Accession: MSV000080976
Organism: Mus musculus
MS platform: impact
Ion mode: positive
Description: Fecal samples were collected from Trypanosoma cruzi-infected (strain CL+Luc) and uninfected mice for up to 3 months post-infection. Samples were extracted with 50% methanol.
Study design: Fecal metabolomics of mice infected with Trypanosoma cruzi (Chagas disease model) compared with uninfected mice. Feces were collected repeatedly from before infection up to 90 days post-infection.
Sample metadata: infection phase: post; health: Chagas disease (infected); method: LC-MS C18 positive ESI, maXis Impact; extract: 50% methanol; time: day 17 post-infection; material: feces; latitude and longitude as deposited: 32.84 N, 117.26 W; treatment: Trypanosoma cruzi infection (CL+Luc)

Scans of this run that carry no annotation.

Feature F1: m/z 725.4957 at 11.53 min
dominant: [725.4967 / 706.4837 / 706.1516]
major: [721.8305 / 706.8205 / 722.1642]
minor: [707.1531 / 438.2898 / 722.4907 / 721.4952 / 467.3125 / 679.4597 / 447.2926 / 505.3356 / 621.4161 / 409.2676 / 722.2296 / 496.3320]

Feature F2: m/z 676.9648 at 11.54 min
dominant: [674.9501 / 674.6990 / 674.4534 / 675.4507 / 117.0955]
major: [675.1977 / 467.3127 / 526.3421 / 175.1356 / 676.9670 / 438.2859 / 562.3727 / 410.2596 / 518.3403 / 99.0854 / 497.3193 / 389.2509 / 468.3030]

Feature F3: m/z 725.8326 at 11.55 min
dominant: [725.8334]
major: [706.4851 / 706.1513 / 706.8195]
minor: [467.3114 / 447.2940 / 707.1510 / 496.3315 / 722.1650 / 409.2684 / 438.2894 / 621.4184 / 525.3530 / 505.3341 / 380.2491 / 679.4620 / 117.0951 / 563.3743]

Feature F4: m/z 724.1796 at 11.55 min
dominant: [721.1612 / 720.8265 / 721.4949]
major: [721.8289]
minor: [706.4861 / 706.1492 / 722.1619 / 706.8212 / 505.3360 / 679.4612 / 438.2898 / 447.2929 / 467.3101 / 409.2696 / 563.3763 / 117.0947 / 722.4907 / 389.2514]

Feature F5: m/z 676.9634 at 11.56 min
dominant: [674.7031 / 674.9568 / 674.4500 / 676.9698 / 438.2900 / 675.2072 / 133.0898]
major: [175.1371 / 496.3336 / 675.4520 / 117.0943 / 584.3872 / 409.2709 / 621.4151 / 447.2936 / 467.3095 / 613.4109 / 505.3307]

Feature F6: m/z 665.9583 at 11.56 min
dominant: [663.4390 / 663.6926 / 663.9442 / 665.9551]
major: [664.1949 / 496.3332 / 664.4489 / 175.1365 / 446.2885 / 226.9556 / 438.2873 / 117.0947 / 562.3640 / 554.8724 / 447.2913 / 569.3792 / 380.2481 / 389.2514]

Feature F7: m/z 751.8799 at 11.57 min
dominant: [725.8318 / 726.1647 / 725.4930 / 482.3165 / 424.2742 / 453.2953 / 419.2625 / 447.2940 / 117.0956 / 511.3359 / 737.5022 / 438.2897]
major: [467.3093 / 496.3312 / 175.1358 / 395.2534 / 621.4226 / 525.3508]

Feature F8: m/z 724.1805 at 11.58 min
dominant: [721.1614 / 721.4954 / 720.8261]
major: [721.8283 / 706.4857 / 706.1506]
minor: [467.3109 / 447.2951 / 438.2896 / 409.2674 / 706.8227 / 679.4603 / 621.4205 / 496.3304 / 722.1635 / 525.3524 / 389.2520 / 505.3358]

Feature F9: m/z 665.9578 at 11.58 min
dominant: [663.9425 / 663.6915 / 665.9554 / 664.1953 / 663.4412 / 664.4425]
major: [554.3757 / 380.2506 / 496.3311 / 438.2885 / 467.3115 / 226.9545 / 540.3535 / 505.3336 / 533.3545 / 475.3041 / 447.2910 / 525.3543]

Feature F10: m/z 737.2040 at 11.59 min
dominant: [438.2903 / 431.2807 / 460.3028 / 467.3103 / 117.0949 / 489.3225 / 518.3444 / 496.3310 / 409.2688 / 447.2936 / 723.4871 / 175.1362 / 433.2792 / 402.2608 / 679.4587 / 665.4442 / 525.3524 / 505.3349]

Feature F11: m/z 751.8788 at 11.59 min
dominant: [725.8323 / 726.1667 / 725.4978]
major: [726.5026 / 117.0943 / 482.3169 / 453.2944 / 438.2920 / 424.2749 / 447.2923 / 511.3398 / 409.2704 / 467.3095 / 419.2621 / 737.4977 / 679.4598 / 540.3569 / 175.1351]

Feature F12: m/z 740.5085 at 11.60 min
dominant: [740.5085]
minor: [460.3035 / 737.4989]
trace: [431.2802 / 489.3225 / 117.0942 / 438.2887 / 467.3103 / 447.2937 / 402.2606 / 518.3439 / 679.4590 / 496.3313 / 409.2683 / 723.4850 / 433.2794 / 505.3347 / 665.4431]

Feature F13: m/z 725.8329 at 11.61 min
dominant: [725.8330]
minor: [467.3093 / 447.2932 / 706.1504 / 409.2697 / 438.2898 / 706.4847 / 496.3315 / 679.4598 / 505.3342 / 389.2531 / 621.4186 / 525.3528 / 380.2475 / 117.0948]
trace: [563.3755 / 554.3723 / 438.7902]

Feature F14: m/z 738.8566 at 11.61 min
dominant: [438.2887 / 431.2818 / 518.3434 / 679.4606 / 467.3104 / 117.0949 / 402.2610 / 460.3023 / 489.3241 / 447.2949 / 433.2791 / 723.4830 / 505.3352 / 491.3185 / 409.2685 / 621.4179 / 389.2521 / 496.3306]

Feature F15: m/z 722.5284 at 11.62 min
dominant: [720.8275 / 438.2898 / 467.3114]
major: [409.2682 / 679.4598 / 447.2935 / 496.3302 / 380.2479 / 621.4171 / 389.2527 / 505.3344 / 563.3759 / 525.3531 / 117.0950 / 554.3739 / 496.8327 / 467.8130 / 438.7914]

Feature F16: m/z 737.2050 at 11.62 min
dominant: [431.2808 / 489.3248 / 460.3021 / 467.3101 / 117.0948 / 438.2889 / 679.4592 / 409.2689 / 402.2603 / 496.3300 / 433.2784 / 447.2922 / 547.3624 / 525.3525 / 380.2490 / 665.4433 / 505.3330 / 607.4028]

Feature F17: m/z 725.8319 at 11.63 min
dominant: [725.8326]
minor: [467.3104 / 438.2891 / 409.2692 / 496.3313 / 679.4600 / 447.2942 / 505.3340 / 563.3769 / 380.2484 / 621.4176 / 525.3523 / 389.2529 / 467.8127 / 706.4830]
trace: [117.0947 / 706.1505 / 438.7907]

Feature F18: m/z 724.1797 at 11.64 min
dominant: [721.1597 / 720.8251 / 721.4926 / 467.3104 / 409.2682 / 438.2894 / 447.2931 / 621.4172 / 679.4601 / 496.3295 / 505.3345 / 563.3761 / 525.3516]
major: [389.2512 / 117.0947 / 380.2472 / 175.1360 / 554.3709]

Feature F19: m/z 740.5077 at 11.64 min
dominant: [740.5081]
minor: [438.2892]
trace: [409.2675 / 737.4995 / 402.2608 / 460.3023 / 467.3084 / 431.2809 / 496.3311 / 489.3207 / 621.4180 / 679.4586 / 447.2940 / 723.4868 / 518.3444 / 117.0947 / 389.2520 / 433.2776]

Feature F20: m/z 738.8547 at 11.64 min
dominant: [489.3229 / 460.3035 / 447.2930 / 467.3108 / 175.1367 / 117.0946 / 431.2824 / 679.4590 / 409.2695 / 433.2791 / 518.3450 / 402.2594 / 496.3317 / 438.2875 / 723.4867 / 505.3341 / 491.3202 / 736.7406]

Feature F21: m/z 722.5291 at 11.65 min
dominant: [467.3103 / 438.2890 / 409.2688 / 447.2932 / 679.4598 / 496.3316 / 720.8266 / 563.3766 / 621.4170 / 389.2515 / 505.3336 / 525.3523 / 117.0947 / 380.2478]
major: [467.8124 / 554.3737 / 438.7908 / 496.8323]

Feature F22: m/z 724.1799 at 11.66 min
dominant: [447.2938 / 467.3103 / 438.2888 / 679.4594 / 496.3311 / 409.2682 / 621.4183 / 505.3353 / 721.1618 / 389.2524 / 563.3753 / 117.0947 / 525.3513 / 380.2479 / 721.4936]
major: [467.8127 / 554.3712 / 175.1360]

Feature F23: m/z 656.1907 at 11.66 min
dominant: [656.1896]
minor: [652.6812 / 652.9366 / 653.1889 / 409.2700]
trace: [453.2905 / 446.2884 / 519.3293 / 117.0956 / 447.2838 / 475.3030 / 652.4336 / 525.3477 / 548.3563 / 410.2665 / 133.0902 / 115.0799 / 417.2646]

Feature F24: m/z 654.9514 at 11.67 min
dominant: [652.6859 / 652.4302 / 653.1910 / 652.9406]
major: [482.3143 / 511.3367 / 651.4349 / 504.3313 / 447.2893 / 175.1362 / 117.0948 / 424.2754 / 555.3677 / 419.2634 / 554.3774 / 496.3300 / 540.3513 / 525.8527]

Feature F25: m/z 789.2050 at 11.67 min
dominant: [789.2056]
minor: [446.2897 / 740.5101 / 475.3092]
trace: [117.0944 / 740.8422 / 533.3485 / 467.3096 / 409.2685 / 737.4985 / 740.1736 / 621.4218 / 438.2885 / 99.0841 / 504.3302 / 175.1346 / 417.2676 / 496.3323]

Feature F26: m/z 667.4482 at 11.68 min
dominant: [667.4460]
minor: [525.3533 / 389.2521 / 583.3906 / 563.3690 / 496.3323 / 409.2702 / 438.2896 / 612.4156 / 505.3368 / 446.2867 / 226.9551 / 117.0956 / 380.2475 / 526.3521 / 554.3705 / 175.1350 / 489.3168]

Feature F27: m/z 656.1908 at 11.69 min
dominant: [656.1898]
minor: [652.6861 / 652.9322 / 117.0937 / 431.2801 / 554.3678]
trace: [496.3275 / 395.2531 / 467.3111 / 482.3141 / 504.3258 / 424.2789 / 460.2997 / 409.2722 / 175.1369 / 653.4330 / 389.2527 / 447.2901]

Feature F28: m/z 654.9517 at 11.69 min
dominant: [652.4388 / 652.6860 / 652.9342 / 653.1873]
major: [117.0938 / 525.3506 / 496.3240 / 402.2565 / 395.2538 / 518.3475 / 447.2882 / 467.3106 / 651.4300 / 482.3146 / 438.2899 / 519.3286 / 554.3749 / 453.2948]

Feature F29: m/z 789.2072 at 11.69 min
dominant: [789.2066]
minor: [438.2912]
trace: [417.2681 / 446.2852 / 740.5103 / 175.1363 / 117.0942 / 533.3506 / 504.3259 / 475.3066 / 447.2911 / 505.3336 / 409.2681 / 737.5024 / 467.3113 / 563.3761 / 496.3300 / 679.4585]

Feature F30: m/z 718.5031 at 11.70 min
dominant: [447.2923 / 621.4177 / 438.2898 / 679.4595 / 467.3106 / 117.0950 / 409.2687 / 505.3344 / 496.3317 / 389.2526 / 563.3765 / 175.1366 / 525.3521 / 380.2480]
major: [554.3717 / 714.9788 / 233.1781 / 371.2416]

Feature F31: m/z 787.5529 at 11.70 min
dominant: [784.5342 / 175.1358 / 737.5008 / 533.3516 / 740.5063 / 447.2920 / 504.3301 / 621.4180 / 784.8682 / 475.3102 / 505.3318 / 784.2015 / 679.4579 / 446.2864 / 117.0948 / 525.3503 / 388.2435 / 157.1259]

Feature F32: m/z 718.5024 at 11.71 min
dominant: [447.2942 / 467.3102 / 505.3350 / 438.2903 / 679.4575 / 117.0948 / 409.2683 / 563.3773 / 496.3311 / 621.4177 / 389.2522 / 380.2481 / 525.3516 / 175.1365]
major: [554.3729 / 438.7900 / 99.0844 / 233.1771]

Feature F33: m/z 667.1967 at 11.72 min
dominant: [667.1965]
minor: [467.3080 / 409.2697 / 554.3710 / 496.3312 / 583.3914 / 525.3527 / 438.2901 / 226.9544 / 612.4154 / 380.2485 / 505.3388]
trace: [525.8569 / 447.2925 / 371.2413 / 133.0910 / 175.1375 / 527.3289]

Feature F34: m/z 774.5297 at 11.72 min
dominant: [774.5294]
minor: [725.8320 / 726.1666 / 725.4977 / 453.2950 / 511.3363]
trace: [679.4551 / 755.1832 / 438.2890 / 467.3105 / 175.1357 / 482.3148 / 754.8503 / 424.2702 / 569.3791 / 540.3560 / 117.0950 / 496.3280]

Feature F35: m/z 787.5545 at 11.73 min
dominant: [467.3092 / 117.0947 / 175.1362 / 475.3129 / 533.3503 / 438.2901 / 389.2531 / 504.3284 / 505.3348 / 409.2673 / 115.0791 / 563.3778 / 447.2929 / 737.4971 / 446.2868 / 740.5076 / 562.3672 / 621.4155]

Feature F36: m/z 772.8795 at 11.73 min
dominant: [769.8596 / 770.1945 / 769.5260 / 725.8326 / 725.4976 / 726.1656]
major: [117.0944 / 482.3148 / 511.3339 / 770.5278 / 409.2686 / 496.3323 / 175.1357 / 438.2886 / 726.4999 / 737.5010 / 419.2647 / 447.2938]

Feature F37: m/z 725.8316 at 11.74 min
dominant: [725.8322]
minor: [467.3096 / 438.2888 / 409.2679 / 447.2924 / 496.3306 / 679.4601 / 525.3512]
trace: [505.3347 / 621.4167 / 389.2513 / 563.3762 / 554.3731 / 380.2476 / 117.0947 / 467.8112 / 438.7897 / 496.8321]

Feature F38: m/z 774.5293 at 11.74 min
dominant: [774.5297]
minor: [725.8333 / 725.4982 / 726.1692 / 482.3152]
trace: [438.2896 / 117.0948 / 511.3351 / 496.3309 / 453.2956 / 424.2742 / 467.3115 / 540.3541 / 709.4717 / 737.5027 / 409.2689 / 175.1361 / 395.2529]

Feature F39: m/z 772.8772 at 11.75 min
dominant: [725.8310 / 725.4979 / 769.5225 / 769.8600 / 770.1938]
major: [726.1669 / 482.3155 / 117.0942 / 424.2737 / 447.2953 / 453.2939 / 737.4999 / 467.3120 / 175.1364 / 496.3291 / 438.2901 / 767.5114 / 419.2633]

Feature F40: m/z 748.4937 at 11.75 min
dominant: [725.8328 / 725.4974 / 726.1669]
major: [726.5032 / 745.1776 / 744.8411 / 745.5117]
minor: [726.8356 / 745.8412 / 746.1794 / 727.1698]
trace: [117.0943 / 467.3072 / 744.5066 / 175.1350 / 380.2491 / 737.4998]

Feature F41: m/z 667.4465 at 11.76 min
dominant: [667.4468]
minor: [496.3314 / 467.3111 / 226.9529 / 438.2884 / 525.3477 / 554.3711 / 625.3771 / 583.3909 / 447.2947 / 612.4136 / 409.2699 / 117.0945 / 554.8748 / 583.9029 / 585.3699 / 467.8122 / 518.3412]

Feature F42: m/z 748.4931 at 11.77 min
dominant: [725.8323 / 725.4968 / 726.1667]
major: [745.1780 / 726.4998 / 744.8444]
minor: [745.5138 / 726.8359 / 745.8487 / 727.1702]
trace: [746.1788 / 117.0943 / 746.5137]

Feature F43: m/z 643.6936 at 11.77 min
dominant: [641.4214 / 641.9258 / 640.4122 / 641.6814 / 640.9120 / 496.3300 / 438.2935 / 409.2674 / 380.2494]
major: [460.3064 / 642.1755 / 490.3149 / 447.2930 / 577.3770 / 461.2928 / 395.2517 / 483.3107 / 519.8340]

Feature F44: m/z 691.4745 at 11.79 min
dominant: [689.2104 / 689.4553 / 689.7121]
major: [688.9558 / 689.9592]
minor: [467.3090 / 438.2845 / 117.0943 / 496.3223 / 583.3929 / 526.3465 / 432.2723 / 583.8919 / 679.4627 / 447.2898 / 525.3521 / 186.1273 / 621.4207]

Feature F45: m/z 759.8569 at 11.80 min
dominant: [759.8551]
minor: [740.1700 / 740.5070 / 740.8417 / 117.0953 / 489.3192 / 431.2833]
trace: [723.4842 / 496.3304 / 505.3349 / 737.5072 / 438.2903 / 433.2785 / 741.1745 / 409.2699 / 679.4565 / 467.3103 / 525.3525]

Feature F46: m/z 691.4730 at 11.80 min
dominant: [689.2092 / 689.4588 / 688.9583]
major: [689.7118 / 691.4709 / 467.3109 / 689.9630 / 438.2896 / 583.3877]
minor: [380.2491 / 525.3476 / 533.3465 / 584.3832 / 496.3313 / 468.3052 / 117.0949 / 446.2851 / 410.2602]

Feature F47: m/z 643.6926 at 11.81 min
dominant: [640.4108 / 641.4243 / 640.9098 / 438.2899 / 496.3360]
major: [525.3571 / 641.9277 / 117.0955 / 447.2964 / 431.2751 / 133.0885 / 489.3212 / 641.6813 / 525.8525 / 467.3093 / 554.3715 / 454.2790 / 175.1357]

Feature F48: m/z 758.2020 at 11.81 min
dominant: [755.1837 / 755.5175 / 754.8465]
major: [755.8500 / 740.1733 / 740.5070]
minor: [438.2896 / 740.8435 / 117.0950 / 496.3334 / 505.3323 / 489.3245 / 756.4998 / 447.2953 / 175.1352 / 737.5008 / 547.3634 / 518.3459]

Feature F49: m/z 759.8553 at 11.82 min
dominant: [759.8538]
minor: [740.5088 / 460.3022 / 740.1718 / 431.2824 / 117.0949 / 496.3325 / 467.3119 / 740.8395]
trace: [438.2885 / 723.4841 / 518.3441 / 447.2924 / 402.2646 / 409.2674 / 489.3214 / 547.3629 / 525.3519]

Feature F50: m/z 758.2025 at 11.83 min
dominant: [755.1833 / 755.5156]
major: [754.8494 / 755.8503 / 740.5088 / 117.0949 / 438.2876 / 740.1692 / 525.3514 / 460.3025 / 467.3112 / 489.3218 / 175.1367 / 505.3333]
minor: [737.5042 / 447.2918 / 380.2465 / 756.1812]

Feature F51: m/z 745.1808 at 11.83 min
dominant: [745.1780 / 725.8314 / 725.4985]
major: [726.1665]
minor: [726.4999 / 741.5099 / 438.2873 / 737.4999 / 447.2933 / 409.2719 / 380.2476 / 726.8339 / 467.3094 / 496.3272 / 554.3750 / 741.8489 / 496.8291 / 525.3517]

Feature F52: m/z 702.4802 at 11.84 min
dominant: [226.9536 / 698.9563 / 117.0956 / 700.4688 / 681.9584 / 699.4681]
major: [496.3282 / 699.9646 / 467.3108 / 447.2969 / 554.3735 / 700.2099 / 702.4734 / 389.2553 / 409.2739 / 525.8538 / 621.4074 / 175.1351]

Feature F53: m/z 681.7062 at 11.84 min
dominant: [681.7057]
major: [678.2020 / 678.4521 / 678.7061]
minor: [678.9573 / 504.3265 / 677.9565 / 117.0964 / 468.3074 / 667.1964 / 667.4471 / 475.3086 / 389.2494 / 584.3832 / 409.2669 / 461.2953]
trace: [679.4562 / 397.2509]

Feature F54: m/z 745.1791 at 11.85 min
dominant: [745.1780]
major: [725.8317 / 725.4976 / 726.1669]
minor: [726.4992 / 741.5125 / 467.3092 / 496.3315 / 438.2917 / 737.4977 / 447.2926 / 389.2527 / 525.3511 / 409.2696 / 679.4606 / 505.3342 / 117.0941 / 467.8098]

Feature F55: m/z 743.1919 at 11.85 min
dominant: [740.5063 / 740.1717 / 740.8414]
major: [741.1764]
minor: [725.4951 / 725.8317 / 741.5101 / 726.1631 / 447.2924 / 438.2881 / 496.3304 / 679.4592 / 737.4993]
trace: [621.4200 / 525.3506 / 467.3056 / 117.0944 / 505.3347]

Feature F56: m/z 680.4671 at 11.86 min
dominant: [678.2021 / 678.4508 / 677.9514 / 677.4146 / 678.7007]
major: [678.9492 / 680.4705]
minor: [667.4548 / 417.2681 / 504.3258 / 117.0945 / 562.8721 / 233.1760 / 467.3056 / 677.7019 / 175.1355 / 666.9485 / 613.4123]

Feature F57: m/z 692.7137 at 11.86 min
dominant: [692.7136]
minor: [689.4559 / 689.2044 / 117.0953 / 467.3113 / 689.7084 / 505.3213 / 584.3902 / 555.3698 / 496.3264 / 525.3543 / 518.3425 / 424.2708 / 431.2786 / 554.8723 / 562.3665 / 621.4108 / 446.2903]

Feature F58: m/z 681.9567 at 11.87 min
dominant: [681.9563]
major: [678.4540]
minor: [678.7028 / 504.3280 / 475.3061 / 678.1981 / 117.0935 / 555.3597 / 526.3416 / 678.9509 / 482.3104 / 99.0850 / 496.3285 / 519.3367 / 409.2700 / 511.3345 / 667.1893 / 410.2611]

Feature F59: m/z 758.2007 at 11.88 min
dominant: [467.3096 / 431.2804 / 496.3307 / 755.1818 / 460.3019 / 754.8470 / 679.4598 / 737.4991 / 489.3203 / 491.3170 / 409.2698 / 175.1366 / 117.0948 / 447.2950 / 723.4860 / 547.3631 / 438.2892 / 433.2766]

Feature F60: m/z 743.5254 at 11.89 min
dominant: [740.5052 / 740.1737 / 740.8400]
major: [741.1756 / 725.4950 / 725.8310]
minor: [741.5096 / 438.2892 / 496.3309 / 467.3087 / 726.1682 / 447.2928 / 737.4998 / 679.4567 / 409.2677 / 505.3358 / 525.3508 / 389.2514]

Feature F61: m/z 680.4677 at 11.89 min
dominant: [678.2015 / 678.4540 / 677.9520 / 677.4078]
major: [678.7078 / 680.4595 / 117.0950 / 678.9517 / 496.3312]
minor: [409.2672 / 533.3503 / 133.0890 / 475.3069 / 438.2890 / 540.3548 / 569.3790 / 389.2486 / 525.3519]

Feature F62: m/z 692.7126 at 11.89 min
dominant: [692.7097]
minor: [689.2092 / 689.4561 / 117.0943 / 554.3707 / 467.3082 / 679.4548 / 583.3965 / 525.3486 / 468.3015 / 689.7053 / 175.1366 / 389.2518 / 496.3308]
trace: [409.2685 / 497.3275 / 642.4319 / 133.0889]

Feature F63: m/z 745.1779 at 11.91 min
dominant: [745.1781]
minor: [725.8326 / 496.3304 / 725.4956 / 467.3098 / 438.2886 / 409.2672 / 726.1641 / 447.2932 / 679.4587 / 737.5018 / 525.3499 / 505.3352 / 554.3723 / 621.4169 / 389.2496]
trace: [467.8120 / 380.2463]

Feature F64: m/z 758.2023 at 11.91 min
dominant: [489.3211 / 117.0940 / 467.3069 / 431.2812 / 460.3021 / 737.4983 / 438.2905 / 380.2475 / 402.2595 / 447.2937 / 175.1357 / 409.2680 / 505.3349 / 433.2758 / 547.3643 / 665.4391 / 563.3761 / 496.3307]

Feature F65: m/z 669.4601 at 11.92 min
dominant: [667.1944 / 666.9471 / 667.4459 / 667.6967]
major: [666.2069 / 666.4580 / 665.9568 / 666.7077 / 667.9500]
minor: [226.9535 / 117.0946 / 475.3101 / 667.7818 / 432.2714 / 655.9379 / 424.2756 / 493.2994 / 540.3591]

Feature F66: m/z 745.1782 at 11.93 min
dominant: [745.1783]
minor: [438.2892 / 467.3095 / 496.3304 / 725.4957 / 409.2671 / 725.8297 / 737.4989 / 525.3503 / 679.4578 / 447.2917 / 554.3724 / 505.3326 / 380.2467 / 621.4175]
trace: [389.2513 / 496.8298 / 117.0947]

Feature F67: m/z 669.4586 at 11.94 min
dominant: [667.1947 / 667.4447 / 666.9493 / 666.2052 / 666.4542 / 667.6949]
major: [665.9531 / 666.7076 / 226.9523]
minor: [667.9525 / 117.0950 / 667.7835 / 446.2924 / 373.2398 / 424.2737 / 526.3412 / 475.3119 / 409.2693]

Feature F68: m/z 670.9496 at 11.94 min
dominant: [670.9499]
major: [667.4449 / 669.4291]
minor: [667.6943 / 482.3130 / 504.3267 / 117.0950 / 417.2652 / 667.9434 / 511.3320 / 620.4142]
trace: [555.3583 / 446.2876 / 475.8112 / 475.2961 / 656.4376 / 533.3494 / 409.2692]

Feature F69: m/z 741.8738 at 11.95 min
dominant: [740.1737 / 438.2886 / 467.3099 / 496.3307 / 447.2939 / 409.2674 / 525.3505 / 737.4983 / 679.4581 / 380.2477 / 505.3322]
major: [496.8306 / 554.3716 / 563.3735 / 389.2518 / 621.4148 / 117.0944 / 467.8104]

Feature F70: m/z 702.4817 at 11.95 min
dominant: [226.9531 / 681.9590 / 682.2080]
major: [699.4726 / 438.2874 / 702.4784 / 698.9556 / 583.3926 / 409.2703 / 175.1376 / 389.2503 / 117.0946 / 496.8307 / 447.2860 / 158.9657 / 467.3119 / 525.8525 / 525.3554]

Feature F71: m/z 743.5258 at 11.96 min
dominant: [740.5055 / 438.2882 / 467.3091 / 496.3281 / 737.4993 / 679.4576 / 409.2684 / 447.2921 / 525.3505 / 740.1726 / 621.4173 / 505.3336 / 554.3700 / 389.2516 / 563.3732 / 496.8309]
major: [117.0945 / 740.8412]

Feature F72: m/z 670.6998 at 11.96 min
dominant: [670.6986]
minor: [667.1973 / 667.4443 / 667.6926]
trace: [533.3438 / 504.3250 / 117.0945 / 562.3723 / 447.2882 / 526.3405 / 424.2734 / 475.3073 / 667.9459 / 591.3957 / 511.3361 / 409.2637 / 388.2419 / 226.9554]

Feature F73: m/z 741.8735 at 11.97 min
dominant: [467.3084 / 496.3304 / 409.2682 / 438.2893 / 737.4988 / 525.3510 / 447.2923 / 679.4575 / 505.3333 / 380.2457 / 554.3707 / 740.1720 / 563.3742 / 389.2515 / 621.4135]
major: [467.8098 / 117.0946 / 583.3928]

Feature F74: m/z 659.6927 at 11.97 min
dominant: [659.6935]
major: [656.1858 / 656.6924 / 656.4380]
minor: [656.9425 / 655.9388 / 657.4399]
trace: [518.3472 / 475.3050 / 417.2629 / 540.3589 / 117.0943 / 584.3797 / 453.2964 / 409.2644 / 133.0871 / 657.1937 / 438.2817]
